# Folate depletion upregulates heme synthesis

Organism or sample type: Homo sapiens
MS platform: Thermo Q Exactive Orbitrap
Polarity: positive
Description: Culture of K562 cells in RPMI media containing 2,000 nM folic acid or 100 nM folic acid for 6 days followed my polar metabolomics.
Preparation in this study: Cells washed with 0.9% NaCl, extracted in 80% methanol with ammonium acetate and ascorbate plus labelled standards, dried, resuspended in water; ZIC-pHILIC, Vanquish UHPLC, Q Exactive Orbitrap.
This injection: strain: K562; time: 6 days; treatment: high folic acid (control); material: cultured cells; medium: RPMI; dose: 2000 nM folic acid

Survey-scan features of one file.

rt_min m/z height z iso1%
1.86 432.114 8.8e5 - -
1.86 228.150 8.8e5 - -
1.86 358.114 8.7e5 - -
1.86 203.055 7.7e5 - -
1.86 358.077 7.5e5 - -
1.86 508.377 6.8e5 - -
1.86 480.346 6.2e5 - -
1.86 415.135 4.6e5 - -
1.90 288.290 1.6e6 - -
1.90 316.103 1.2e6 - -
1.90 482.361 8.3e5 - -
1.90 379.171 6.6e5 - -
1.90 241.071 5.7e5 - -
1.90 393.187 5.1e5 - -
1.90 480.309 4.8e5 - -
1.90 384.093 3.9e5 - -
1.90 362.145 3.2e5 - -
1.93 173.081 1.4e6 - -
1.93 221.066 1.3e6 - -
1.93 314.087 1.3e6 - -
1.93 113.060 1.3e6 - -
1.93 303.071 1.0e6 - -
1.93 319.066 9.5e5 - -
1.93 330.337 9.4e5 - -
1.93 228.196 9.2e5 - -
1.93 234.134 8.9e5 - -
1.93 210.076 7.9e5 - -
1.93 210.040 7.5e5 - -
1.93 391.171 6.8e5 - -
1.93 328.066 6.4e5 - -
1.93 326.145 5.3e5 - -
1.93 123.081 5.2e5 - -
1.93 370.114 5.2e5 - -
1.93 491.188 4.9e5 - -
1.93 302.305 4.6e5 - -
1.93 374.108 4.4e5 - -
1.93 365.192 4.3e5 - -
1.93 438.298 4.2e5 - -
1.93 454.293 4.0e5 - -
1.93 447.161 3.9e5 - -
1.97 360.093 1.5e6 - -
1.97 290.087 1.3e6 - -
1.97 133.050 1.3e6 - -
1.97 418.098 1.1e6 - -
1.97 405.151 1.0e6 - -
1.97 169.086 1.0e6 - -
1.97 321.166 9.9e5 - -
1.97 329.134 8.8e5 - -
1.97 350.145 8.2e5 - -
1.97 353.098 8.1e5 - -
1.97 328.103 7.4e5 - -
1.97 310.113 7.3e5 - -
1.97 372.093 7.1e5 - -
1.97 271.129 7.0e5 - -
1.97 359.145 6.9e5 - -
1.97 270.097 6.8e5 - -
1.97 494.325 6.8e5 - -
1.97 402.103 6.6e5 - -
1.97 345.129 6.5e5 - -
1.97 260.113 4.7e5 - -
1.97 435.125 4.6e5 - -
1.97 287.076 4.4e5 - -
1.97 280.103 4.4e5 - -
1.97 373.124 4.4e5 - -
1.97 383.109 4.4e5 - -
1.97 386.108 3.9e5 - -
1.97 333.101 3.6e5 - -
1.97 368.155 3.1e5 - -
1.97 308.134 2.9e5 - -
2.01 360.129 1.4e6 - -
2.01 197.056 1.4e6 - -
2.01 283.045 1.2e6 - -
2.01 239.066 1.1e6 - -
2.01 297.072 1.0e6 - -
2.01 241.082 9.9e5 - -
2.01 303.119 9.4e5 - -
2.01 338.145 9.1e5 - -
2.01 326.087 8.3e5 - -
2.01 375.140 7.1e5 - -
2.01 116.034 6.9e5 - -
2.01 308.097 5.8e5 - -
2.01 344.134 5.7e5 - -
2.01 413.119 5.6e5 - -
2.01 257.066 5.5e5 - -
2.01 296.077 5.4e5 - -
2.01 354.082 5.0e5 - -
2.01 335.145 4.9e5 - -
2.01 417.151 4.6e5 - -
2.01 347.145 3.9e5 - -
2.04 425.177 1.4e6 - -
2.04 344.098 1.4e6 - -
2.04 356.098 1.4e6 - -
2.04 342.082 1.3e6 - -
2.04 274.274 1.2e6 - -
2.04 347.108 1.2e6 - -
2.04 159.029 1.2e6 - -
2.04 219.050 1.0e6 - -
2.04 188.092 9.2e5 - -
2.04 323.145 7.7e5 - -
2.04 361.124 7.6e5 - -
